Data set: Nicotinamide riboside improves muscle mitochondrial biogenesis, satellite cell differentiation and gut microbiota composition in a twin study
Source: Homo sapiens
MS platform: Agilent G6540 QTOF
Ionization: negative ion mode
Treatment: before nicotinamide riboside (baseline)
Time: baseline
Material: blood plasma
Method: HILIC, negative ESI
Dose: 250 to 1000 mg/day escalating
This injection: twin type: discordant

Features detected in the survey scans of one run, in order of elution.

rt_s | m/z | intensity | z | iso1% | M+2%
57 | 773.583 | 9.8e2 | - | - | -
57 | 935.001 | 9.4e2 | - | - | -
57 | 815.551 | 1.3e3 | - | - | -
57 | 370.993 | 1.3e3 | - | - | -
57 | 526.993 | 1.2e3 | - | - | -
57 | 648.996 | 1.1e3 | - | - | -
58 | 340.995 | 1.4e3 | - | - | -
58 | 560.994 | 1.4e3 | - | - | -
58 | 673.002 | 1.1e3 | - | - | -
58 | 796.999 | 1.1e3 | - | - | -
58 | 899.008 | 9.1e2 | - | - | -
59 | 769.003 | 1.1e3 | - | - | -
60 | 813.540 | 8.9e2 | - | - | -
61 | 649.001 | 1.3e3 | - | - | -
61 | 617.000 | 1.4e3 | - | - | -
61 | 669.004 | 1.3e3 | - | - | -
61 | 651.004 | 1.3e3 | - | - | -
61 | 228.992 | 1.2e3 | - | - | -
61 | 652.999 | 1.2e3 | - | - | -
61 | 675.007 | 1.2e3 | - | - | -
61 | 983.006 | 1.2e3 | - | - | -
61 | 823.008 | 1.2e3 | - | - | -
61 | 697.000 | 1.1e3 | - | - | -
61 | 891.011 | 9.1e2 | - | - | -
61 | 859.010 | 8.9e2 | - | - | -
62 | 288.993 | 1.4e3 | - | - | -
62 | 606.999 | 1.4e3 | - | - | -
62 | 518.999 | 1.4e3 | - | - | -
62 | 623.002 | 1.4e3 | - | - | -
62 | 661.000 | 1.4e3 | - | - | -
62 | 442.993 | 1.4e3 | - | - | -
62 | 494.993 | 1.4e3 | - | - | -
62 | 565.000 | 1.4e3 | - | - | -
62 | 330.994 | 1.4e3 | - | - | -
62 | 474.995 | 1.4e3 | - | - | -
62 | 262.993 | 1.4e3 | - | - | -
62 | 370.996 | 1.4e3 | - | - | -
62 | 683.008 | 1.3e3 | - | - | -
62 | 360.993 | 1.3e3 | - | - | -
62 | 293.177 | 1.3e3 | - | - | -
62 | 665.003 | 1.3e3 | - | - | -
62 | 609.001 | 1.3e3 | - | - | -
62 | 677.004 | 1.3e3 | - | - | -
62 | 626.999 | 1.3e3 | - | - | -
62 | 759.005 | 1.3e3 | - | - | -
62 | 209.004 | 1.3e3 | - | - | -
62 | 520.992 | 1.2e3 | - | - | -
62 | 223.001 | 1.2e3 | - | - | -
62 | 663.008 | 1.2e3 | - | - | -
62 | 272.996 | 1.2e3 | - | - | -
62 | 785.002 | 1.2e3 | - | - | -
62 | 134.865 | 1.2e3 | - | - | -
62 | 657.002 | 1.2e3 | - | - | -
62 | 703.005 | 1.2e3 | - | - | -
62 | 705.001 | 1.2e3 | - | - | -
62 | 685.004 | 1.2e3 | - | - | -
62 | 779.009 | 1.1e3 | - | - | -
62 | 701.004 | 1.1e3 | - | - | -
62 | 809.005 | 1.1e3 | - | - | -
62 | 346.997 | 1.1e3 | - | - | -
62 | 670.993 | 1.1e3 | - | - | -
62 | 819.007 | 1.1e3 | - | - | -
62 | 807.007 | 1.1e3 | - | - | -
62 | 727.004 | 1.1e3 | - | - | -
62 | 745.003 | 1.1e3 | - | - | -
62 | 208.985 | 1.1e3 | - | - | -
62 | 729.006 | 1.1e3 | - | - | -
62 | 825.010 | 1.1e3 | - | - | -
62 | 817.005 | 1.0e3 | - | - | -
62 | 733.007 | 1.0e3 | - | - | -
62 | 270.996 | 1.0e3 | - | - | -
62 | 761.005 | 1.0e3 | - | - | -
62 | 94.995 | 1.0e3 | - | - | -
62 | 875.009 | 9.9e2 | - | - | -
62 | 831.001 | 9.4e2 | - | - | -
62 | 805.009 | 9.2e2 | - | - | -
62 | 791.008 | 9.0e2 | - | - | -
62 | 869.001 | 9.0e2 | - | - | -
62 | 1021.008 | 8.9e2 | - | - | -
62 | 985.008 | 8.9e2 | - | - | -
62 | 706.999 | 1.4e3 | - | - | -
62 | 250.991 | 1.4e3 | - | - | -
62 | 594.996 | 1.4e3 | - | - | -
62 | 348.995 | 1.4e3 | - | - | -
62 | 412.994 | 1.4e3 | - | - | -
62 | 528.998 | 1.4e3 | - | - | -
62 | 631.000 | 1.4e3 | - | - | -
62 | 562.998 | 1.4e3 | - | - | -
62 | 596.999 | 1.4e3 | - | - | -
62 | 666.999 | 1.4e3 | - | - | -
62 | 709.006 | 1.4e3 | - | - | -
62 | 180.990 | 1.4e3 | - | - | -
62 | 524.999 | 1.4e3 | - | - | -
62 | 404.997 | 1.4e3 | - | - | -
62 | 487.000 | 1.3e3 | - | - | -
62 | 741.004 | 1.3e3 | - | - | -
62 | 488.994 | 1.3e3 | - | - | -
62 | 715.005 | 1.3e3 | - | - | -
62 | 364.994 | 1.3e3 | - | - | -
62 | 298.998 | 1.3e3 | - | - | -
62 | 176.998 | 1.3e3 | - | - | -
62 | 719.001 | 1.3e3 | - | - | -
62 | 721.002 | 1.3e3 | - | - | -
62 | 803.007 | 1.2e3 | - | - | -
62 | 552.994 | 1.2e3 | - | - | -
62 | 506.995 | 1.2e3 | - | - | -
62 | 767.001 | 1.2e3 | - | - | -
62 | 190.994 | 1.2e3 | - | - | -
62 | 797.005 | 1.2e3 | - | - | -
62 | 787.003 | 1.1e3 | - | - | -
62 | 811.002 | 1.1e3 | - | - | -
62 | 728.996 | 1.1e3 | - | - | -
62 | 656.998 | 1.1e3 | - | - | -
62 | 753.006 | 1.1e3 | - | - | -
62 | 248.998 | 1.0e3 | - | - | -
62 | 857.003 | 9.9e2 | - | - | -
62 | 801.004 | 9.9e2 | - | - | -
62 | 845.002 | 9.9e2 | - | - | -
62 | 821.009 | 9.8e2 | - | - | -
62 | 975.018 | 9.8e2 | - | - | -
62 | 773.000 | 9.7e2 | - | - | -
62 | 216.992 | 9.6e2 | - | - | -
62 | 843.006 | 9.6e2 | - | - | -
62 | 774.999 | 9.3e2 | - | - | -
62 | 847.006 | 9.3e2 | - | - | -
62 | 132.868 | 9.2e2 | - | - | -
62 | 925.008 | 9.1e2 | - | - | -
62 | 929.007 | 9.1e2 | - | - | -
63 | 592.999 | 1.4e3 | - | - | -
63 | 544.994 | 1.4e3 | - | - | -
63 | 484.995 | 1.4e3 | - | - | -
63 | 574.994 | 1.3e3 | - | - | -
63 | 560.999 | 1.3e3 | - | - | -
63 | 476.992 | 1.3e3 | - | - | -
63 | 735.001 | 1.3e3 | - | - | -
63 | 224.997 | 1.3e3 | - | - | -
63 | 795.000 | 1.3e3 | - | - | -
63 | 743.006 | 1.2e3 | - | - | -
63 | 492.998 | 1.2e3 | - | - | -
63 | 424.994 | 1.2e3 | - | - | -
63 | 639.003 | 1.1e3 | - | - | -
63 | 246.998 | 1.1e3 | - | - | -
63 | 717.001 | 1.1e3 | - | - | -
63 | 765.002 | 1.1e3 | - | - | -
63 | 739.008 | 1.1e3 | - | - | -
63 | 945.007 | 9.1e2 | - | - | -
63 | 887.000 | 9.0e2 | - | - | -
63 | 914.998 | 9.0e2 | - | - | -
63 | 869.011 | 8.8e2 | - | - | -
64 | 400.994 | 1.4e3 | - | - | -
64 | 433.000 | 1.3e3 | - | - | -
64 | 289.000 | 1.2e3 | - | - | -
64 | 671.001 | 1.2e3 | - | - | -
64 | 195.053 | 1.2e3 | - | - | -
64 | 272.991 | 9.6e2 | - | - | -
64 | 815.013 | 9.1e2 | - | - | -
64 | 897.001 | 9.0e2 | - | - | -
64 | 570.997 | 1.2e3 | - | - | -
65 | 632.994 | 1.1e3 | - | - | -
66 | 423.000 | 1.3e3 | - | - | -
66 | 691.003 | 1.2e3 | - | - | -
66 | 398.998 | 1.0e3 | - | - | -
66 | 707.005 | 9.5e2 | - | - | -
67 | 582.995 | 1.4e3 | - | - | -
67 | 496.998 | 1.3e3 | - | - | -
67 | 444.988 | 1.1e3 | - | - | -
67 | 489.000 | 9.4e2 | - | - | -
67 | 238.996 | 9.1e2 | - | - | -
67 | 346.997 | 1.0e3 | - | - | -
67 | 672.993 | 9.0e2 | - | - | -
68 | 415.002 | 1.2e3 | - | - | -
68 | 659.009 | 1.1e3 | - | - | -
68 | 697.009 | 9.9e2 | - | - | -
68 | 422.995 | 9.7e2 | - | - | -
68 | 246.985 | 9.2e2 | - | - | -
68 | 636.351 | 1.4e3 | - | - | -
68 | 307.000 | 1.3e3 | - | - | -
69 | 334.996 | 1.3e3 | - | - | -
69 | 302.990 | 1.2e3 | - | - | -
69 | 738.999 | 1.0e3 | - | - | -
69 | 714.998 | 9.4e2 | - | - | -
69 | 492.993 | 9.2e2 | - | - | -
69 | 656.989 | 8.9e2 | - | - | -
70 | 524.335 | 1.4e3 | - | - | -
70 | 504.997 | 1.3e3 | - | - | -
70 | 556.316 | 1.3e3 | - | - | -
70 | 663.001 | 1.1e3 | - | - | -
70 | 479.004 | 1.1e3 | - | - | -
70 | 795.005 | 9.9e2 | - | - | -
70 | 490.991 | 1.2e3 | - | - | -
70 | 461.001 | 1.1e3 | - | - | -
70 | 693.006 | 1.1e3 | - | - | -
70 | 381.002 | 1.0e3 | - | - | -
70 | 737.002 | 1.0e3 | - | - | -
70 | 725.003 | 9.4e2 | - | - | -
71 | 455.002 | 1.3e3 | - | - | -
71 | 240.992 | 1.2e3 | - | - | -
71 | 340.994 | 1.2e3 | - | - | -
71 | 697.001 | 1.1e3 | - | - | -
72 | 437.001 | 1.2e3 | - | - | -
72 | 486.994 | 1.1e3 | - | - | -
72 | 603.002 | 9.4e2 | - | - | -
73 | 557.322 | 1.0e3 | - | - | -
73 | 438.991 | 1.2e3 | - | - | -
73 | 354.989 | 1.2e3 | - | - | -
74 | 384.992 | 1.2e3 | - | - | -
74 | 550.997 | 1.1e3 | - | - | -
74 | 542.994 | 9.4e2 | - | - | -
74 | 684.999 | 9.3e2 | - | - | -
75 | 614.343 | 1.3e3 | - | - | -
75 | 454.998 | 1.2e3 | - | - | -
75 | 580.997 | 1.1e3 | - | - | -
75 | 292.988 | 1.0e3 | - | - | -
75 | 480.995 | 1.0e3 | - | - | -
75 | 322.996 | 1.4e3 | - | - | -
75 | 438.996 | 1.3e3 | - | - | -
75 | 656.321 | 1.2e3 | - | - | -
75 | 346.993 | 1.1e3 | - | - | -
75 | 511.000 | 1.1e3 | - | - | -
75 | 672.999 | 9.9e2 | - | - | -
75 | 588.991 | 9.3e2 | - | - | -
75 | 727.001 | 9.1e2 | - | - | -
76 | 380.994 | 1.1e3 | - | - | -
76 | 1111.692 | 1.4e3 | 1 | 67 | -
76 | 430.995 | 1.2e3 | - | - | -
76 | 296.995 | 1.2e3 | - | - | -
76 | 500.992 | 1.1e3 | - | - | -
76 | 448.995 | 1.1e3 | - | - | -
76 | 384.998 | 1.1e3 | - | - | -
76 | 508.341 | 1.0e3 | - | - | -
76 | 525.003 | 9.3e2 | - | - | -
77 | 549.000 | 1.2e3 | - | - | -
77 | 291.004 | 1.1e3 | - | - | -
77 | 280.984 | 1.0e3 | - | - | -
77 | 1109.678 | 1.0e3 | - | - | -
77 | 701.001 | 9.7e2 | - | - | -
77 | 781.008 | 9.6e2 | - | - | -
77 | 775.012 | 9.0e2 | - | - | -
78 | 556.319 | 1.3e3 | - | - | -
78 | 288.996 | 1.1e3 | - | - | -
78 | 543.001 | 1.1e3 | - | - | -
78 | 254.989 | 1.0e3 | - | - | -
78 | 586.317 | 1.3e3 | - | - | -
78 | 554.997 | 1.3e3 | - | - | -
78 | 805.009 | 9.6e2 | - | - | -
79 | 588.999 | 1.3e3 | - | - | -
79 | 428.993 | 1.2e3 | - | - | -
79 | 604.999 | 1.2e3 | - | - | -
79 | 659.003 | 1.2e3 | - | - | -
79 | 622.998 | 1.2e3 | - | - | -
79 | 713.007 | 9.8e2 | - | - | -
79 | 706.997 | 9.8e2 | - | - | -
79 | 674.996 | 9.6e2 | - | - | -
79 | 685.008 | 9.6e2 | - | - | -
79 | 619.004 | 1.3e3 | - | - | -
79 | 654.999 | 1.3e3 | - | - | -
79 | 568.997 | 1.1e3 | - | - | -
79 | 481.001 | 1.1e3 | - | - | -
80 | 314.988 | 1.4e3 | - | - | -
80 | 518.999 | 1.3e3 | - | - | -
80 | 306.998 | 1.3e3 | - | - | -
80 | 414.996 | 1.2e3 | - | - | -
80 | 259.001 | 1.2e3 | - | - | -
80 | 679.005 | 1.1e3 | - | - | -
80 | 180.990 | 1.1e3 | - | - | -
80 | 705.003 | 1.1e3 | - | - | -
80 | 495.000 | 1.0e3 | - | - | -
81 | 512.998 | 1.3e3 | - | - | -
81 | 1557.003 | 1.1e3 | - | - | -
81 | 727.004 | 1.1e3 | - | - | -
81 | 410.993 | 1.1e3 | - | - | -
81 | 622.994 | 1.1e3 | - | - | -
81 | 683.003 | 1.1e3 | - | - | -
81 | 715.000 | 1.0e3 | - | - | -
81 | 455.006 | 1.4e3 | - | - | -
81 | 420.998 | 1.3e3 | - | - | -
81 | 500.995 | 1.3e3 | - | - | -
81 | 693.003 | 1.2e3 | - | - | -
81 | 523.000 | 1.2e3 | - | - | -
81 | 719.006 | 1.1e3 | - | - | -
81 | 627.002 | 1.1e3 | - | - | -
81 | 342.990 | 1.1e3 | - | - | -
81 | 462.993 | 1.1e3 | - | - | -
81 | 461.000 | 1.1e3 | - | - | -
81 | 394.994 | 1.1e3 | - | - | -
81 | 550.991 | 1.1e3 | - | - | -
81 | 777.014 | 1.0e3 | - | - | -
81 | 392.986 | 9.9e2 | - | - | -
81 | 378.996 | 9.8e2 | - | - | -
81 | 662.998 | 8.9e2 | - | - | -
82 | 334.991 | 1.3e3 | - | - | -
82 | 663.008 | 1.1e3 | - | - | -
83 | 341.000 | 1.4e3 | - | - | -
83 | 540.996 | 1.3e3 | - | - | -
83 | 547.002 | 1.3e3 | - | - | -
83 | 444.995 | 1.2e3 | - | - | -
83 | 366.997 | 1.1e3 | - | - | -
83 | 1103.647 | 1.0e3 | - | - | -
83 | 168.991 | 1.0e3 | - | - | -
83 | 562.315 | 1.3e3 | - | - | -
83 | 1025.632 | 1.0e3 | - | - | -
84 | 304.990 | 1.1e3 | - | - | -
84 | 258.996 | 1.0e3 | - | - | -
84 | 580.993 | 1.0e3 | - | - | -
84 | 432.999 | 1.4e3 | - | - | -
84 | 468.999 | 1.4e3 | - | - | -
84 | 554.999 | 1.3e3 | - | - | -
84 | 530.999 | 1.3e3 | - | - | -
84 | 448.999 | 1.3e3 | - | - | -
84 | 364.989 | 1.2e3 | - | - | -
84 | 713.002 | 9.9e2 | - | - | -
85 | 478.997 | 1.3e3 | - | - | -
85 | 552.995 | 1.2e3 | - | - | -
85 | 262.992 | 1.1e3 | - | - | -
85 | 542.992 | 1.1e3 | - | - | -
86 | 506.996 | 1.3e3 | - | - | -
86 | 430.996 | 1.2e3 | - | - | -
86 | 450.998 | 1.2e3 | - | - | -
86 | 675.009 | 1.0e3 | - | - | -
86 | 540.991 | 1.4e3 | - | - | -
86 | 320.996 | 1.3e3 | - | - | -
86 | 370.997 | 1.3e3 | - | - | -
86 | 292.988 | 1.2e3 | - | - | -
86 | 348.994 | 1.2e3 | - | - | -
86 | 551.003 | 1.2e3 | - | - | -
86 | 302.988 | 1.1e3 | - | - | -
86 | 510.993 | 1.1e3 | - | - | -
86 | 476.989 | 1.1e3 | - | - | -
86 | 528.998 | 1.1e3 | - | - | -
86 | 402.994 | 1.0e3 | - | - | -
86 | 274.991 | 1.0e3 | - | - | -
86 | 608.996 | 1.0e3 | - | - | -
86 | 681.001 | 1.0e3 | - | - | -
86 | 546.993 | 1.0e3 | - | - | -
87 | 452.995 | 1.4e3 | - | - | -
87 | 432.994 | 1.3e3 | - | - | -
87 | 494.994 | 1.3e3 | - | - | -
87 | 446.996 | 1.2e3 | - | - | -
87 | 819.001 | 1.1e3 | - | - | -
87 | 786.999 | 1.0e3 | - | - | -
87 | 622.997 | 9.4e2 | - | - | -
87 | 905.008 | 8.9e2 | - | - | -
87 | 230.989 | 1.3e3 | - | - | -
87 | 627.001 | 1.1e3 | - | - | -
87 | 751.010 | 9.3e2 | - | - | -
87 | 703.001 | 9.0e2 | - | - | -
88 | 474.993 | 1.3e3 | - | - | -
88 | 392.988 | 1.2e3 | - | - | -
88 | 556.325 | 1.1e3 | - | - | -
88 | 364.993 | 1.1e3 | - | - | -
88 | 306.994 | 1.0e3 | - | - | -
88 | 771.004 | 9.8e2 | - | - | -
88 | 799.000 | 9.4e2 | - | - | -
89 | 464.999 | 1.4e3 | - | - | -
89 | 368.992 | 1.4e3 | - | - | -
89 | 550.994 | 1.2e3 | - | - | -
89 | 366.993 | 1.2e3 | - | - | -
89 | 476.997 | 1.2e3 | - | - | -
89 | 378.999 | 1.1e3 | - | - | -
89 | 887.013 | 9.8e2 | - | - | -
89 | 823.002 | 9.7e2 | - | - | -
89 | 811.006 | 9.2e2 | - | - | -
89 | 809.009 | 9.1e2 | - | - | -
89 | 577.005 | 9.0e2 | - | - | -
89 | 460.997 | 1.4e3 | - | - | -
89 | 562.999 | 1.2e3 | - | - | -
89 | 372.997 | 1.2e3 | - | - | -
89 | 669.003 | 1.2e3 | - | - | -
89 | 398.997 | 1.2e3 | - | - | -
89 | 579.001 | 1.0e3 | - | - | -
89 | 704.999 | 9.1e2 | - | - | -
89 | 638.996 | 9.1e2 | - | - | -
89 | 698.996 | 9.0e2 | - | - | -
90 | 298.996 | 1.3e3 | - | - | -
90 | 466.993 | 1.3e3 | - | - | -
90 | 422.996 | 1.2e3 | - | - | -
90 | 256.990 | 1.2e3 | - | - | -
90 | 496.997 | 1.2e3 | - | - | -
90 | 581.001 | 1.1e3 | - | - | -
90 | 691.000 | 1.1e3 | - | - | -
90 | 600.251 | 1.0e3 | - | - | -
90 | 791.004 | 9.1e2 | - | - | -
90 | 857.008 | 8.8e2 | - | - | -
90 | 368.988 | 1.3e3 | - | - | -
90 | 454.996 | 1.2e3 | - | - | -
90 | 647.002 | 1.2e3 | - | - | -
90 | 524.993 | 1.1e3 | - | - | -
90 | 575.000 | 1.1e3 | - | - | -
90 | 671.006 | 1.0e3 | - | - | -
90 | 645.003 | 1.0e3 | - | - | -
90 | 274.995 | 1.0e3 | - | - | -
90 | 689.000 | 9.8e2 | - | - | -
91 | 423.003 | 1.4e3 | - | - | -
91 | 352.994 | 1.3e3 | - | - | -
91 | 677.003 | 1.1e3 | - | - | -
91 | 663.000 | 1.1e3 | - | - | -
91 | 222.764 | 1.1e3 | - | - | -
91 | 356.991 | 1.1e3 | - | - | -
91 | 813.000 | 1.0e3 | - | - | -
91 | 806.992 | 9.4e2 | - | - | -
